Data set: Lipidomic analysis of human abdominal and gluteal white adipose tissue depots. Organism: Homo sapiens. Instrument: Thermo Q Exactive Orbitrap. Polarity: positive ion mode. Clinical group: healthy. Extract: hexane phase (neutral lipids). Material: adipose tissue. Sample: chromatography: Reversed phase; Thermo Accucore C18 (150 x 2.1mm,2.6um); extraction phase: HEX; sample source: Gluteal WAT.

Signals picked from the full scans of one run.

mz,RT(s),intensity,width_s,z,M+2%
601.4426,688,6.3e4,19,-,-
768.6358,688,6.2e4,38,-,-
711.5980,688,5.5e4,21,-,-
658.5422,690,6.7e5,13,1,-
663.4967,690,4.1e5,13,-,-
622.5423,690,1.5e5,13,-,-
628.5001,690,9.4e4,62,-,-
665.5126,690,7.5e4,13,-,-
257.1366,690,6.5e4,67,-,-
514.3776,690,6.2e4,46,-,-
261.0930,690,5.6e4,56,-,-
596.5274,693,2.6e5,13,-,-
601.4823,693,2.1e5,16,-,-
442.1259,693,8.6e4,155,-,-
586.5056,696,1.5e5,16,-,-
762.6261,696,1.1e5,27,-,-
767.5824,696,8.8e4,16,-,-
342.8694,696,6.9e4,56,-,-
363.2940,696,5.8e4,16,-,-
848.2739,698,7.6e5,11,1,61
259.1330,701,1.1e5,174,-,-
400.1823,701,6.5e4,78,-,-
414.1836,704,9.5e4,171,-,-
494.8311,704,7.0e4,32,-,-
282.2800,704,6.6e4,16,-,-
586.5418,704,6.3e4,67,-,-
582.5946,707,1.4e6,16,1,8
575.4915,707,3.4e5,13,1,-
568.5791,707,1.5e5,11,-,-
532.8833,707,6.4e4,59,-,-
546.8328,707,6.2e4,64,-,-
386.8787,707,5.6e4,56,-,-
532.5317,707,5.6e4,11,-,-
394.3024,709,1.3e5,180,-,-
793.5980,709,9.9e4,16,-,-
788.6419,709,9.5e4,19,-,-
792.6727,709,6.2e4,37,-,-
404.3017,709,6.1e4,24,-,-
349.0608,712,8.7e4,62,-,-
719.8555,712,6.1e4,27,-,-
429.2409,715,6.1e5,180,-,-
670.5625,715,1.7e5,53,1,-
675.5168,715,1.2e5,32,-,-
436.8718,715,1.1e5,163,-,-
259.1910,715,6.3e4,75,-,-
660.5577,717,9.0e5,16,1,12
638.5731,717,6.8e5,13,-,-
634.5418,717,5.7e5,13,-,-
665.5131,717,5.3e5,16,1,-
659.5052,717,5.1e5,13,-,-
639.4973,717,3.9e5,13,-,-
1147.3301,717,2.1e5,11,-,-
502.4115,717,9.1e4,209,-,-
375.3224,717,8.8e4,123,-,-
504.3615,717,8.3e4,70,-,-
647.3847,717,7.0e4,38,-,-
359.2054,717,6.9e4,70,-,-
726.0238,717,6.7e4,13,-,-
631.4712,720,1.5e6,13,1,-
384.2082,720,7.0e5,182,-,-
710.4743,720,7.0e5,13,1,-
339.2897,720,6.2e5,29,-,-
311.2583,720,5.0e5,16,-,-
623.3693,720,3.1e5,11,-,-
676.5308,720,3.1e5,11,-,-
654.5460,720,3.0e5,11,-,-
285.2428,720,1.6e5,27,-,-
270.2797,720,1.1e5,206,-,-
746.5648,720,6.9e4,70,-,-
409.2726,720,6.6e4,51,-,-
888.7667,720,6.1e4,48,-,-
283.2272,720,6.1e4,32,-,-
605.4553,723,1.4e6,13,1,-
549.4886,723,3.8e5,16,1,-
657.4676,723,3.6e5,8,-,-
744.1709,723,3.2e5,16,1,59
628.5328,723,2.4e5,11,-,-
407.2844,723,1.8e5,126,-,-
674.4588,723,1.4e5,19,-,-
392.2656,723,1.1e5,136,-,-
253.1803,723,8.0e4,91,-,-
894.8072,723,5.9e4,86,-,-
633.4902,725,4.3e5,13,-,-
352.2465,725,1.4e5,317,-,-
702.5371,725,1.1e5,174,-,-
696.5776,725,1.1e5,70,-,-
696.6507,725,9.5e4,11,-,-
682.3644,725,7.6e4,107,-,-
268.1995,725,6.9e4,83,-,-
371.3276,725,6.4e4,70,-,-
558.5105,728,4.8e5,13,-,-
437.3466,728,3.3e5,325,-,-
521.3825,728,2.9e5,203,-,-
328.3215,728,6.4e4,19,-,-
725.6115,728,5.8e4,11,-,-
601.5225,731,5.4e5,24,1,-
700.5753,731,1.5e5,43,-,-
340.2933,731,1.4e5,24,-,-
551.5525,731,1.1e5,11,-,-
255.1958,731,6.0e4,27,-,-
664.5884,733,8.4e5,13,1,-
685.5200,733,5.4e5,11,1,-
680.5636,733,3.9e5,11,-,-
619.5309,733,2.7e5,11,-,-
684.5796,733,1.4e5,56,-,-
728.6060,733,7.8e4,19,-,-
257.1000,733,6.9e4,109,-,-
363.1724,733,6.6e4,24,-,-
372.0666,733,6.2e4,43,-,-
337.2741,736,7.0e5,16,1,-
406.2808,736,6.8e5,292,-,-
564.4998,736,3.1e5,13,-,-
569.4556,736,1.6e5,11,-,-
689.5331,736,1.4e5,51,-,-
640.5878,736,1.1e5,144,-,-
636.6019,736,1.0e5,11,-,-
522.3858,736,1.0e5,128,-,-
408.2308,736,9.5e4,171,-,-
535.4013,736,7.8e4,77,-,-
252.9976,736,6.8e4,19,-,-
313.2740,739,8.0e5,27,1,-
626.5368,739,7.5e5,27,1,-
659.5057,739,6.3e5,11,1,-
575.5043,739,6.1e5,13,1,-
683.4843,739,4.0e5,13,-,-
654.5461,739,3.8e5,11,-,-
425.2157,739,2.1e5,177,-,-
593.5149,739,1.9e5,16,-,-
647.4650,739,1.6e5,16,-,-
700.4747,739,1.5e5,13,-,-
263.2375,739,1.2e5,195,-,-
266.1733,739,8.4e4,112,-,-
374.0638,739,5.9e4,27,-,-
363.2937,739,5.5e4,27,-,-
600.5213,741,7.6e5,32,-,-
605.4769,741,4.9e5,27,1,-
631.4927,741,3.9e5,27,1,-
658.5114,741,3.0e5,45,-,-
524.5415,741,2.3e5,11,-,-
574.5417,741,1.7e5,16,-,-
621.4502,741,1.3e5,24,-,-
881.7603,741,7.2e4,69,-,-
550.5571,744,4.1e5,13,-,-
934.8091,744,3.1e5,13,1,-
671.4869,744,2.8e5,11,-,-
939.7636,744,2.5e5,11,1,-
666.5321,744,1.9e5,11,-,-
469.3300,744,1.6e5,174,-,-
334.8761,744,5.8e4,40,-,-
358.2015,747,2.4e5,338,-,-
358.8546,747,1.0e5,498,-,-
673.4819,747,8.0e4,24,-,-
378.9012,747,7.3e4,51,-,-
699.5976,747,6.7e4,13,-,-
456.1413,747,6.4e4,29,-,-
385.2354,747,6.3e4,24,-,-
545.5096,749,5.0e5,11,1,-
652.5525,749,4.7e5,43,1,-
662.5733,749,4.4e5,13,1,-
657.5088,749,2.7e5,35,-,-
667.5298,749,2.6e5,16,-,-
908.7927,749,1.7e5,13,1,-
601.4747,749,1.6e5,13,-,-
579.4278,749,6.6e4,24,-,-
439.8728,749,6.5e4,37,-,-
724.6093,752,1.3e5,155,1,-
315.2537,752,5.8e4,19,-,-
694.4980,752,5.5e4,21,-,-
573.5337,755,1.4e5,11,-,-
417.3464,755,9.2e4,171,-,-
395.2887,755,7.5e4,40,-,-
624.5577,760,5.2e5,13,1,-
769.5968,760,5.2e5,35,1,15
597.4869,760,4.1e5,13,-,-
629.5133,760,4.1e5,13,1,-
529.4629,760,3.9e5,13,-,-
699.4975,760,7.9e4,13,-,-
746.5649,760,6.9e4,27,-,-
922.2926,763,4.7e5,13,1,77
678.5683,763,4.1e5,24,1,-
765.6447,763,3.0e5,37,-,-
683.5238,763,2.9e5,21,1,-
568.4287,763,2.6e5,13,-,-
605.5859,763,1.7e5,11,-,-
302.1450,763,1.5e5,174,-,-
785.5700,763,1.1e5,29,-,-
759.5535,763,8.0e4,11,-,-
651.3363,763,6.8e4,67,-,-
793.6755,763,6.7e4,35,-,-
706.5997,763,6.3e4,13,-,-
603.4975,765,5.9e5,13,1,-
738.6256,765,5.0e5,29,1,-
598.5419,765,4.5e5,13,1,-
743.5812,765,3.8e5,21,1,-
609.5946,765,1.2e5,11,-,-
649.5181,768,1.9e5,13,-,-
717.5654,768,1.5e5,19,1,-
795.6127,771,4.3e5,19,1,-
644.5628,771,2.8e5,16,1,-
712.6096,771,2.3e5,35,1,-
429.3736,771,8.2e4,35,-,-
811.5862,771,8.1e4,11,-,-
818.6890,771,6.6e4,16,-,-
790.6570,773,6.6e5,19,1,-
577.4816,773,2.4e5,13,-,-
640.5540,773,1.0e5,37,-,-
709.5428,773,9.7e4,19,-,-
464.8956,773,8.4e4,158,-,-
546.8325,773,8.0e4,56,-,-
532.8832,773,7.7e4,53,-,-
453.8627,773,6.9e4,21,-,-
601.4413,773,6.6e4,24,-,-
259.9161,773,6.6e4,40,-,-
598.4455,773,6.2e4,40,-,-
764.6414,776,5.9e5,37,-,-
441.2986,776,3.7e5,180,-,-
662.5734,776,3.4e5,13,-,-
714.5889,776,3.0e5,13,1,-
614.5363,776,2.8e5,16,-,-
704.5834,776,2.4e5,24,1,-
618.5457,776,1.6e5,13,-,-
619.4925,776,1.5e5,19,-,-
454.2938,776,1.1e5,169,-,-
852.7968,776,1.1e5,295,-,-
391.1079,776,8.7e4,75,-,-
561.1107,776,7.2e4,56,-,-
513.4201,776,7.0e4,115,-,-
557.4142,776,7.0e4,35,-,-
288.2539,776,7.0e4,29,-,-
696.5791,776,6.4e4,19,-,-
419.3528,779,1.1e6,13,1,-
531.4786,779,9.4e5,13,1,-
562.5207,779,6.5e5,16,1,-
300.8959,779,2.2e5,749,-,-
455.3143,779,9.9e4,150,-,-
850.7174,779,8.8e4,21,-,-
527.9062,779,8.6e4,150,-,-
301.9009,779,8.1e4,158,-,-
298.2463,779,7.7e4,32,-,-
305.9127,779,7.3e4,32,-,-
456.1413,779,7.0e4,29,-,-
328.3216,779,6.4e4,29,-,-
614.8200,779,6.4e4,29,-,-
719.8553,779,6.2e4,48,-,-
448.3512,779,6.1e4,21,-,-
659.4824,781,1.4e5,48,-,-
943.7381,781,7.4e4,11,-,-
647.3844,781,7.2e4,29,-,-
495.8351,781,7.2e4,64,-,-
476.3086,781,6.6e4,72,-,-
414.2705,784,1.0e6,180,-,-
335.1259,787,6.5e5,177,-,-
591.3980,787,2.7e5,11,-,-
478.8449,787,9.7e4,158,-,-
439.8730,787,7.5e4,16,-,-
342.8694,787,6.9e4,61,-,-
301.1416,789,8.2e5,180,-,-
896.7128,789,1.4e5,11,-,-
530.5161,789,1.2e5,11,-,-
317.1156,789,8.9e4,144,-,-
666.5683,789,8.7e4,24,-,-
349.0607,789,8.5e4,75,-,-
514.8779,789,6.6e4,13,-,-
442.3023,792,1.0e5,177,-,-
427.8475,792,8.1e4,161,-,-
452.2349,792,7.8e4,56,-,-
385.1545,792,7.5e4,72,-,-
385.2353,792,6.1e4,13,-,-
336.1293,795,1.4e5,174,-,-
446.8888,795,7.5e4,158,-,-
284.9107,795,7.5e4,56,-,-
646.5767,797,3.5e5,13,1,-
651.5331,797,2.4e5,13,-,-
396.9075,797,7.9e4,75,-,-
457.2739,797,6.9e4,11,-,-
819.1897,800,1.6e5,13,1,-
818.1891,800,1.6e5,19,-,-
742.6201,800,1.5e5,22,-,-
666.6038,803,1.3e6,13,1,-
687.5351,803,1.2e6,11,1,9
603.5362,803,1.1e6,13,1,-
682.5783,803,8.3e5,11,1,-
711.5148,803,8.0e5,11,1,-
621.5465,803,4.6e5,11,1,-
729.5835,803,4.4e5,11,-,-
703.5098,803,2.7e5,11,-,-
698.5934,803,2.6e5,13,-,-
701.4869,803,2.4e5,11,-,-
703.5471,803,2.4e5,13,-,-
756.6373,803,2.0e5,24,1,-
596.6099,803,1.9e5,11,-,-
415.1066,803,8.9e4,59,-,-
894.8069,803,7.6e4,43,-,-
824.6997,805,1.3e5,19,-,-
757.5950,805,1.2e5,13,-,-
502.3750,805,1.0e5,196,-,-
575.5032,805,1.0e5,19,-,-
743.5822,805,1.0e5,13,-,-
746.5639,805,7.8e4,27,-,-
633.5081,808,5.8e5,27,1,-
683.5015,808,4.0e5,11,-,-
702.4896,808,3.9e5,14,-,-
649.4814,808,2.2e5,24,-,-
829.6540,808,1.8e5,16,-,-
676.4994,808,1.7e5,16,-,-
493.3512,808,1.6e5,314,-,-
905.8364,808,1.2e5,319,-,-
783.6119,808,1.2e5,27,-,-
796.7391,808,1.1e5,255,-,-
522.3858,808,1.1e5,35,-,-
281.1745,808,8.9e4,475,-,-
333.3005,808,8.6e4,198,-,-
266.1732,808,8.4e4,40,-,-
560.4721,808,8.2e4,57,-,-
821.7441,808,7.7e4,161,-,-
685.4985,811,1.3e6,14,1,-
313.2738,811,1.3e6,14,1,-
656.5623,811,1.2e6,11,1,-
703.5684,811,7.1e5,11,-,-
698.6140,811,6.3e5,11,-,-
660.5265,811,6.3e5,16,-,-
595.5306,811,4.9e5,11,-,-
677.4943,811,3.2e5,11,-,-
675.4705,811,3.1e5,11,-,-
753.4873,811,3.0e5,11,-,-
529.4624,811,2.2e5,14,-,-
813.6578,811,1.9e5,16,-,-
1007.7895,811,1.7e5,11,-,-
787.6412,811,1.3e5,11,-,-
760.4470,811,1.3e5,11,-,-
809.6282,811,1.1e5,16,-,-
900.7307,811,1.0e5,27,-,-
549.9191,811,1.0e5,180,-,-
429.2613,811,9.5e4,158,-,-
257.0999,811,8.3e4,38,-,-
265.1804,813,9.1e4,177,-,-
505.3533,813,8.3e4,72,-,-
881.7615,813,7.8e4,40,-,-
415.2734,816,1.7e5,177,-,-
385.2106,816,1.1e5,174,-,-
464.3748,816,1.1e5,234,-,-
586.5418,819,6.7e5,19,-,-
607.4713,819,2.4e5,14,-,-
551.5040,819,1.1e5,16,-,-
811.6436,822,1.5e5,94,-,-
785.6273,822,1.3e5,62,-,-
508.5101,824,3.3e5,11,-,-
936.8244,824,3.0e5,11,-,-
708.6140,827,9.9e5,16,1,-
378.2493,827,9.0e5,67,1,-
313.1438,827,8.8e5,408,1,-
279.1595,827,8.7e5,450,1,-
411.3995,827,6.2e5,13,1,-
419.3163,827,6.2e5,59,1,-
362.2260,827,5.7e5,67,-,-
428.4262,827,5.0e5,11,-,-
369.1255,827,5.0e5,455,-,-
701.5131,827,4.9e5,22,1,-
806.6882,827,4.7e5,19,1,-
780.6721,827,4.3e5,16,1,-
752.6408,827,2.9e5,102,1,-
341.3055,827,2.6e5,135,-,-
403.2332,827,2.5e5,306,-,-
637.3065,827,2.0e5,27,-,-
778.6565,827,2.0e5,57,1,-
926.7474,827,1.7e5,19,-,-
476.3298,827,1.5e5,140,-,-
804.6723,827,1.4e5,35,-,-
750.6256,827,1.0e5,214,-,-
371.3275,827,9.9e4,30,-,-
363.2536,827,9.8e4,21,-,-
330.2643,827,9.4e4,242,-,-
301.2938,827,9.2e4,27,-,-
259.1909,827,9.2e4,151,-,-
288.2537,827,8.6e4,32,-,-
573.4920,827,8.3e4,11,-,-
425.3661,827,7.9e4,201,-,-
327.0785,830,8.5e5,403,-,-
272.2588,830,8.5e5,393,1,-
626.5733,830,7.0e5,13,1,-
251.0472,830,5.1e5,453,-,-
832.7044,830,4.0e5,19,1,-
642.5681,830,4.0e5,13,1,-
631.5288,830,3.9e5,16,1,-
259.1545,830,3.5e5,75,-,-
343.2958,830,3.2e5,70,-,-
876.7339,830,2.8e5,38,1,-
630.6199,830,2.2e5,19,1,-
726.6249,830,2.2e5,24,1,-
372.3199,830,2.0e5,295,-,-
850.7166,830,2.0e5,32,1,-
694.5987,830,2.0e5,16,1,-
754.6553,830,1.6e5,48,-,-
531.4094,830,1.5e5,40,-,-
730.5995,830,1.4e5,25,-,-
698.5925,830,1.4e5,51,-,-
313.0978,830,1.4e5,11,-,-
433.3322,830,1.3e5,43,-,-
920.7571,830,1.2e5,30,-,-
533.4435,830,1.1e5,11,-,-
